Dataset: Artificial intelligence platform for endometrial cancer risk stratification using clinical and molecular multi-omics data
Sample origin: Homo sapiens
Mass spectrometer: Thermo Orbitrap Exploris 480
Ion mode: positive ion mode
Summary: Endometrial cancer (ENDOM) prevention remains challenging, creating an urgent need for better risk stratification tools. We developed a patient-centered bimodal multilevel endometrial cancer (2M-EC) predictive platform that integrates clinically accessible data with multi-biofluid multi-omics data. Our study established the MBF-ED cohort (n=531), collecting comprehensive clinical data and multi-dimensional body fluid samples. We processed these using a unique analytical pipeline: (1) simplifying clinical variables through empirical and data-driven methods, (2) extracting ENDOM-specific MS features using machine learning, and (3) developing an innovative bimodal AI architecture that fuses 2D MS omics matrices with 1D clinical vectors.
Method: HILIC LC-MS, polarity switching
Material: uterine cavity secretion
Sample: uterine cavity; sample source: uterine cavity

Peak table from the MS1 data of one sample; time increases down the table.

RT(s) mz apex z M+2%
422 532.925 1.3e6 - -
422 614.928 1.3e6 - -
422 310.877 1.2e6 - -
422 646.822 1.0e6 - -
422 728.827 8.9e5 - -
422 752.786 7.2e5 - -
422 768.815 6.8e5 - -
422 738.944 6.2e5 - -
422 826.857 6.1e5 - -
422 494.819 5.8e5 - -
422 792.776 5.4e5 - -
422 693.798 5.2e5 - -
422 940.750 5.2e5 - -
422 882.709 4.8e5 - -
422 714.740 4.8e5 - -
422 410.930 4.5e6 - -
422 286.916 4.2e6 - -
422 368.919 3.0e6 - -
422 306.852 2.7e6 - -
422 492.932 2.6e6 - -
422 474.883 2.4e6 - -
422 392.880 2.4e6 - -
422 598.897 2.1e6 - -
422 284.870 1.6e6 - -
422 416.842 1.5e6 - -
422 662.850 1.3e6 - -
422 388.855 1.3e6 - -
422 498.844 1.3e6 - -
422 564.816 1.2e6 - -
422 470.858 1.1e6 - -
422 180.894 1.0e6 - -
422 906.671 1.0e6 - -
422 670.781 9.7e5 - -
422 588.778 9.5e5 - -
422 482.813 9.3e5 - -
422 744.854 8.7e5 - -
422 643.772 8.6e5 - -
422 892.829 8.5e5 - -
422 720.893 7.7e5 - -
422 604.809 7.5e5 - -
